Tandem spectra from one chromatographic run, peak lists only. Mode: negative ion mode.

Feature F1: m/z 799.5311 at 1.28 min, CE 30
pico 765.4810 intens. 100

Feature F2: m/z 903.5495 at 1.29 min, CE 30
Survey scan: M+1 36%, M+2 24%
pico 507.2326 intens. 1
pico 537.2720 intens. 1
pico 547.2204 intens. 4
pico 763.4610 intens. 3
pico 785.4501 intens. 4
pico 903.5538 intens. 100

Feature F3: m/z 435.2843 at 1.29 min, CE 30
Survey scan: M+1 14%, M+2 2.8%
pico 59.0130 intens. 2
pico 78.9588 intens. 2
pico 89.0269 intens. 12
pico 110.0251 intens. 6
pico 110.9832 intens. 9
pico 138.0174 intens. 5
pico 142.0492 intens. 5
pico 148.0137 intens. 7
pico 167.0119 intens. 36
pico 267.2711 intens. 15
pico 435.2848 intens. 100

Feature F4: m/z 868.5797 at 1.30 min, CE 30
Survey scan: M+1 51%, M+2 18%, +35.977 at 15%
pico 89.0258 intens. 10
pico 117.0182 intens. 34
pico 570.4946 intens. 5
pico 750.5543 intens. 100
pico 750.6033 intens. 5
pico 794.5518 intens. 11
pico 794.5847 intens. 12
pico 868.5825 intens. 53

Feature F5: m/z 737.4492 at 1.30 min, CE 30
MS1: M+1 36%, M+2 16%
pico 548.3060 intens. 1
pico 737.4557 intens. 100

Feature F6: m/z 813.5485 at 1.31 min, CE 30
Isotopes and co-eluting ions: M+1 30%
pico 61.9892 intens. 100
pico 275.2007 intens. 10
pico 303.2339 intens. 11
pico 737.4572 intens. 65
pico 737.5076 intens. 4
pico 737.5514 intens. 31
pico 739.5084 intens. 19
pico 739.5269 intens. 4
pico 750.5385 intens. 61
pico 752.5421 intens. 19
pico 753.5478 intens. 25

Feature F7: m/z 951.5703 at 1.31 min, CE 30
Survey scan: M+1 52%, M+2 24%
pico 863.4846 intens. 3
pico 919.5470 intens. 11
pico 951.5788 intens. 100

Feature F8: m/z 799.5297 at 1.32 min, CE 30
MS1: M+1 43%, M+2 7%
pico 61.9886 intens. 100
pico 679.4799 intens. 11
pico 725.5186 intens. 38
pico 725.5538 intens. 22
pico 739.2025 intens. 12
pico 739.5421 intens. 12
pico 752.5539 intens. 15
pico 772.5365 intens. 34

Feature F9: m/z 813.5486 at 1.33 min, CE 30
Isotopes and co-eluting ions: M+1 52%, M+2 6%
pico 61.9886 intens. 100
pico 739.5064 intens. 18
pico 750.5428 intens. 12
pico 752.5517 intens. 9
pico 753.5576 intens. 34
pico 813.5593 intens. 57

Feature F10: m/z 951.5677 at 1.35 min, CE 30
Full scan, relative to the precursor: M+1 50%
pico 722.4318 intens. 1
pico 863.4788 intens. 4
pico 919.5503 intens. 12
pico 951.5774 intens. 100

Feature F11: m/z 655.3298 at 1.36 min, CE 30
pico 112.0383 intens. 8
pico 265.1568 intens. 6
pico 275.2049 intens. 100

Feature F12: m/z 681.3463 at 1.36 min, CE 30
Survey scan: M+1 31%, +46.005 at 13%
pico 89.0247 intens. 32
pico 117.0201 intens. 88
pico 253.0826 intens. 27
pico 301.2029 intens. 45
pico 301.2205 intens. 45
pico 379.1284 intens. 100
pico 577.2324 intens. 41

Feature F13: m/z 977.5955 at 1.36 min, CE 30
pico 196.0587 intens. 7
pico 196.0678 intens. 7
pico 240.0510 intens. 100
pico 275.1994 intens. 4
pico 570.5040 intens. 10
pico 750.5448 intens. 60
pico 810.6332 intens. 11
pico 931.5527 intens. 7

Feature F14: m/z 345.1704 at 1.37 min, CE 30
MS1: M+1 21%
pico 142.0399 intens. 19
pico 147.0803 intens. 77
pico 158.0443 intens. 100

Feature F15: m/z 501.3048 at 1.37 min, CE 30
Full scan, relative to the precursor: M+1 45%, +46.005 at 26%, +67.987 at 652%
pico 78.9619 intens. 12
pico 138.0569 intens. 16
pico 210.0205 intens. 16
pico 419.2488 intens. 6
pico 474.2946 intens. 100

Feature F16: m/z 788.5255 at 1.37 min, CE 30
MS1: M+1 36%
pico 570.4873 intens. 2
pico 750.5482 intens. 31
pico 750.5963 intens. 3
pico 752.5526 intens. 4
pico 752.5810 intens. 2
pico 752.5988 intens. 2
pico 756.5076 intens. 2
pico 756.5480 intens. 2
pico 786.0156 intens. 2
pico 786.5422 intens. 2
pico 788.5283 intens. 100

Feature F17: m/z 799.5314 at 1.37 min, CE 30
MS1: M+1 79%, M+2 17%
pico 61.9875 intens. 100
pico 307.1930 intens. 22
pico 465.3041 intens. 27
pico 772.5461 intens. 84
pico 799.5245 intens. 36

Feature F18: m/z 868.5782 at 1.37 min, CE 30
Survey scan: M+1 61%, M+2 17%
pico 89.0238 intens. 5
pico 117.0192 intens. 38
pico 750.5485 intens. 100
pico 868.5804 intens. 31

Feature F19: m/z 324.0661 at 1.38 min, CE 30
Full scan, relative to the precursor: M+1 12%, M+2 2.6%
pico 80.9634 intens. 68
pico 97.0352 intens. 93
pico 112.0373 intens. 100
pico 112.0417 intens. 100
pico 139.0438 intens. 67
pico 166.0502 intens. 24

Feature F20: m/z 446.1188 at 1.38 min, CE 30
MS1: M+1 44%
pico 61.9888 intens. 30
pico 75.0096 intens. 6
pico 132.0129 intens. 100
pico 258.0647 intens. 12
pico 265.1466 intens. 16

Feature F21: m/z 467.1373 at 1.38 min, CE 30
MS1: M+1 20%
pico 153.0315 intens. 100

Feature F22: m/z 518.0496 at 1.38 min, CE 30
pico 166.0212 intens. 32
pico 196.0268 intens. 100
pico 196.0623 intens. 83
pico 231.1080 intens. 45
pico 240.0510 intens. 84
pico 262.1026 intens. 32
pico 282.2453 intens. 41
pico 285.1383 intens. 33

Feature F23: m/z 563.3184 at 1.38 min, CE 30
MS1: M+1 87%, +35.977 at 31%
pico 253.0911 intens. 60
pico 258.0650 intens. 30
pico 283.2316 intens. 14
pico 283.2444 intens. 18
pico 327.2297 intens. 100

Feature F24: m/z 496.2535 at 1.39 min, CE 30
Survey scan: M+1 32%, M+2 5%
pico 83.0497 intens. 4
pico 97.0328 intens. 11
pico 111.0453 intens. 7
pico 141.0496 intens. 5
pico 141.0598 intens. 11
pico 143.0342 intens. 45
pico 161.0430 intens. 16
pico 197.0766 intens. 4
pico 289.1757 intens. 5
pico 289.1845 intens. 20
pico 307.1902 intens. 100

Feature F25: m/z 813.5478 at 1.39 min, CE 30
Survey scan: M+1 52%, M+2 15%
pico 61.9884 intens. 100
pico 750.5458 intens. 48
pico 753.5649 intens. 9
pico 813.5555 intens. 31

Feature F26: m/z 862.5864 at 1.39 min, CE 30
pico 111.0227 intens. 7
pico 117.0262 intens. 5
pico 240.0587 intens. 17
pico 405.2765 intens. 16
pico 458.2704 intens. 28
pico 685.5413 intens. 33
pico 686.5302 intens. 45
pico 729.5754 intens. 21
pico 736.5290 intens. 6
pico 744.5770 intens. 15
pico 750.5267 intens. 51
pico 750.5578 intens. 100
pico 830.5920 intens. 4
pico 835.5314 intens. 45
pico 862.5830 intens. 66

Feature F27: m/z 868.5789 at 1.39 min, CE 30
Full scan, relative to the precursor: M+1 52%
pico 89.0223 intens. 10
pico 117.0189 intens. 46
pico 750.5521 intens. 100
pico 794.5872 intens. 5
pico 868.5828 intens. 45

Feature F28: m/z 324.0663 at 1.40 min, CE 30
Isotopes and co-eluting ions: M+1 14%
pico 45.0358 intens. 15
pico 66.0004 intens. 18
pico 97.0331 intens. 11
pico 112.0397 intens. 100
pico 133.9906 intens. 6
pico 134.0638 intens. 6
pico 136.0460 intens. 13
pico 143.0316 intens. 40

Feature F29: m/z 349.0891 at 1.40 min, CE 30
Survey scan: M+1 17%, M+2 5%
pico 61.9889 intens. 100

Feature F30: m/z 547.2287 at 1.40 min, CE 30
pico 126.0569 intens. 10
pico 228.0435 intens. 22
pico 251.2016 intens. 100
pico 279.1245 intens. 57
pico 288.1614 intens. 29
pico 332.1420 intens. 62
pico 332.1669 intens. 16
pico 422.1852 intens. 88
pico 474.2205 intens. 62
pico 475.2642 intens. 6
pico 503.2520 intens. 29
pico 547.2316 intens. 100

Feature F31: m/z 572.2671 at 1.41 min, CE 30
pico 59.0157 intens. 4
pico 61.9898 intens. 21
pico 112.0396 intens. 10
pico 139.0756 intens. 4
pico 143.0319 intens. 5
pico 253.0919 intens. 17
pico 254.0892 intens. 5
pico 258.0581 intens. 56
pico 275.2020 intens. 66
pico 275.2294 intens. 6
pico 276.2036 intens. 100
pico 276.2490 intens. 5
pico 321.1072 intens. 11
pico 365.2661 intens. 31
pico 383.2101 intens. 12
pico 572.2640 intens. 5

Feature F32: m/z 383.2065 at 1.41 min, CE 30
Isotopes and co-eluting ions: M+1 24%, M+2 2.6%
pico 347.2565 intens. 100
pico 365.2695 intens. 10

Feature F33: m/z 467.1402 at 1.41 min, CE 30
pico 153.0292 intens. 100

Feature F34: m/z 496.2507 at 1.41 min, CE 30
pico 111.0478 intens. 4
pico 141.0590 intens. 5
pico 143.0325 intens. 44
pico 143.0762 intens. 5
pico 161.0427 intens. 24
pico 171.0711 intens. 4
pico 196.0603 intens. 4
pico 227.1772 intens. 5
pico 245.1849 intens. 13
pico 271.1728 intens. 9
pico 289.1801 intens. 21
pico 307.1897 intens. 100
pico 307.2310 intens. 5

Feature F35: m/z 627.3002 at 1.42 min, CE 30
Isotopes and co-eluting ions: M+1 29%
pico 45.0339 intens. 13
pico 89.0258 intens. 42
pico 116.9260 intens. 4
pico 117.0177 intens. 100

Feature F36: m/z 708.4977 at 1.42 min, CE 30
pico 101.0268 intens. 100
pico 113.0252 intens. 42
pico 179.0530 intens. 40
pico 528.4460 intens. 46

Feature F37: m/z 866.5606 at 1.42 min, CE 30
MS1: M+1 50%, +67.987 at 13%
pico 89.0234 intens. 7
pico 117.0207 intens. 44
pico 568.4661 intens. 11
pico 748.5356 intens. 100
pico 765.4979 intens. 28
pico 792.5241 intens. 9
pico 792.5531 intens. 36
pico 806.6026 intens. 9
pico 839.5433 intens. 6
pico 839.5779 intens. 10
pico 866.5574 intens. 46

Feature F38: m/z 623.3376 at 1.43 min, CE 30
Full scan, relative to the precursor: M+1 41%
pico 111.0195 intens. 28
pico 253.0913 intens. 25
pico 283.2442 intens. 11
pico 327.2335 intens. 100

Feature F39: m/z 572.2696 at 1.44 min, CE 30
pico 61.9891 intens. 29
pico 112.0419 intens. 6
pico 140.0310 intens. 4
pico 253.0934 intens. 15
pico 254.0947 intens. 13
pico 258.0654 intens. 33
pico 275.2016 intens. 68
pico 276.2067 intens. 100
pico 347.2625 intens. 7
pico 365.2720 intens. 25

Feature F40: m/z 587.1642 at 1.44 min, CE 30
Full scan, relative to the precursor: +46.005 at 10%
pico 148.0066 intens. 100
pico 253.0916 intens. 4

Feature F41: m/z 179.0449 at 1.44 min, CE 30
pico 45.0344 intens. 17
pico 59.0133 intens. 100
pico 93.0367 intens. 75

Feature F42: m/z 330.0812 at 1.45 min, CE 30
pico 61.9887 intens. 41
pico 65.9977 intens. 100
pico 75.0056 intens. 11
pico 174.9984 intens. 86
pico 205.0354 intens. 37
pico 268.1783 intens. 42

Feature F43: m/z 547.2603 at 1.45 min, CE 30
pico 111.0082 intens. 10
pico 112.0393 intens. 10
pico 251.2008 intens. 100
pico 253.0816 intens. 6
pico 253.1018 intens. 16
pico 265.1431 intens. 6
pico 288.1563 intens. 18
pico 314.1415 intens. 8
pico 332.1441 intens. 18
pico 422.1891 intens. 15
pico 459.2502 intens. 13
pico 474.2104 intens. 28
pico 475.2415 intens. 21
pico 485.2374 intens. 8
pico 488.2241 intens. 8
pico 503.2278 intens. 13
pico 503.2453 intens. 30

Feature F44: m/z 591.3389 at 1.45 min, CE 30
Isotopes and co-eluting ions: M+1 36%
pico 61.9880 intens. 10
pico 78.9152 intens. 13
pico 273.1801 intens. 24
pico 532.3228 intens. 61
pico 564.3210 intens. 94
pico 564.3481 intens. 28
pico 591.3369 intens. 100

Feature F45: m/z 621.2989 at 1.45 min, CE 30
pico 111.0196 intens. 54
pico 223.0385 intens. 14
pico 471.2180 intens. 8
pico 486.2240 intens. 13
pico 577.2199 intens. 9
pico 577.2506 intens. 100
pico 594.3362 intens. 19
pico 621.3063 intens. 27

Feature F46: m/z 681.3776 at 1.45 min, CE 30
pico 89.0232 intens. 100
pico 117.0178 intens. 96
pico 301.2142 intens. 61
pico 397.1364 intens. 18
pico 557.3154 intens. 31
pico 577.2459 intens. 42

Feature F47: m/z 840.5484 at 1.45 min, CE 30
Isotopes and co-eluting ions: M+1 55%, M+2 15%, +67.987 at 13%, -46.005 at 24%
pico 75.0089 intens. 9
pico 103.0045 intens. 25
pico 303.2227 intens. 5
pico 556.4819 intens. 4
pico 736.5445 intens. 100
pico 766.5003 intens. 12
pico 766.5367 intens. 10
pico 780.5701 intens. 10
pico 780.6290 intens. 17
pico 790.5259 intens. 10
pico 810.6673 intens. 43
pico 840.5547 intens. 25

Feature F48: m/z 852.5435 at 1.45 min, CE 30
pico 103.0051 intens. 9
pico 748.5460 intens. 9
pico 750.5386 intens. 4
pico 778.5721 intens. 100

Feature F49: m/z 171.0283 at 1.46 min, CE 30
pico 96.9636 intens. 100

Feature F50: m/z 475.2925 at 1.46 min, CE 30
pico 78.9592 intens. 6
pico 208.0345 intens. 8
pico 375.2287 intens. 4
pico 393.2369 intens. 56
pico 393.2657 intens. 13
pico 448.2804 intens. 100
pico 448.3324 intens. 6

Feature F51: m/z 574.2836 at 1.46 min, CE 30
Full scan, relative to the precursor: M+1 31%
pico 61.9888 intens. 100
pico 156.0669 intens. 10
pico 162.0241 intens. 9
pico 185.0438 intens. 9
pico 208.0707 intens. 4
pico 210.0408 intens. 10
pico 260.0671 intens. 6
pico 277.2181 intens. 21
pico 278.2165 intens. 15
pico 342.1165 intens. 7
pico 367.1141 intens. 8
pico 385.1110 intens. 11
pico 385.1260 intens. 9

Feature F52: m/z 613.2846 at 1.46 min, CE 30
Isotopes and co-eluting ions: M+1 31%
pico 75.0095 intens. 30
pico 103.0037 intens. 100
pico 273.1987 intens. 11

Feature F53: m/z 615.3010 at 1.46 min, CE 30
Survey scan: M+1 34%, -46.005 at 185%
pico 75.0089 intens. 20
pico 103.0027 intens. 100

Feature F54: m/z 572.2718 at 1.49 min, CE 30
pico 61.9888 intens. 34
pico 112.0393 intens. 4
pico 253.0926 intens. 11
pico 254.0905 intens. 9
pico 258.0644 intens. 20
pico 275.2013 intens. 54
pico 276.2058 intens. 100
pico 347.2615 intens. 7
pico 365.2656 intens. 16

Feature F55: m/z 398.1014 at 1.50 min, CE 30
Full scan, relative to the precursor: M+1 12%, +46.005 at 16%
pico 61.9920 intens. 37
pico 65.9981 intens. 8
pico 111.0149 intens. 5
pico 112.0393 intens. 47
pico 347.2614 intens. 100

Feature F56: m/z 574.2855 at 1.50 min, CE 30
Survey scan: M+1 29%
pico 61.9886 intens. 100
pico 156.0670 intens. 4
pico 185.0458 intens. 5
pico 210.0407 intens. 5
pico 277.2173 intens. 6
pico 278.2184 intens. 10
pico 367.1301 intens. 5

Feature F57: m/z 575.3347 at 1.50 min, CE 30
pico 61.9877 intens. 63
pico 156.0671 intens. 12
pico 253.0944 intens. 6
pico 279.2317 intens. 100
pico 385.1140 intens. 8
pico 386.1320 intens. 21
pico 436.2774 intens. 6

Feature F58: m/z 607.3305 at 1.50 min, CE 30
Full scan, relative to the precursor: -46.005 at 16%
pico 89.0225 intens. 19
pico 117.0126 intens. 7
pico 117.0217 intens. 16
pico 492.3356 intens. 22
pico 531.1650 intens. 100
pico 580.3517 intens. 19
pico 607.3387 intens. 30

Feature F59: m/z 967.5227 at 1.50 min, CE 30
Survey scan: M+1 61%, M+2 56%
pico 778.5645 intens. 9
pico 907.5560 intens. 1
pico 967.5174 intens. 100

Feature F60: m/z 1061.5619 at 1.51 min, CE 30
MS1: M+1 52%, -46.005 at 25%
pico 75.0082 intens. 3
pico 103.0011 intens. 26
pico 275.1865 intens. 1
pico 292.1294 intens. 3
pico 379.1278 intens. 6
pico 397.1390 intens. 2
pico 655.3214 intens. 7
pico 673.3413 intens. 6
pico 699.3646 intens. 2
pico 957.5652 intens. 18
pico 1061.5765 intens. 100

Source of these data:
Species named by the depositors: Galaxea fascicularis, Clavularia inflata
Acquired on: ABI Sciex 6600 TripleTOF
This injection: treatment: control (27 °C); material: whole coral holobiont; time: 72 h; method: HILIC, negative mode; chromatography: HILIC; ACQUITY UPLC BEH Amide (100 x 2.1mm,1.7um)
Project: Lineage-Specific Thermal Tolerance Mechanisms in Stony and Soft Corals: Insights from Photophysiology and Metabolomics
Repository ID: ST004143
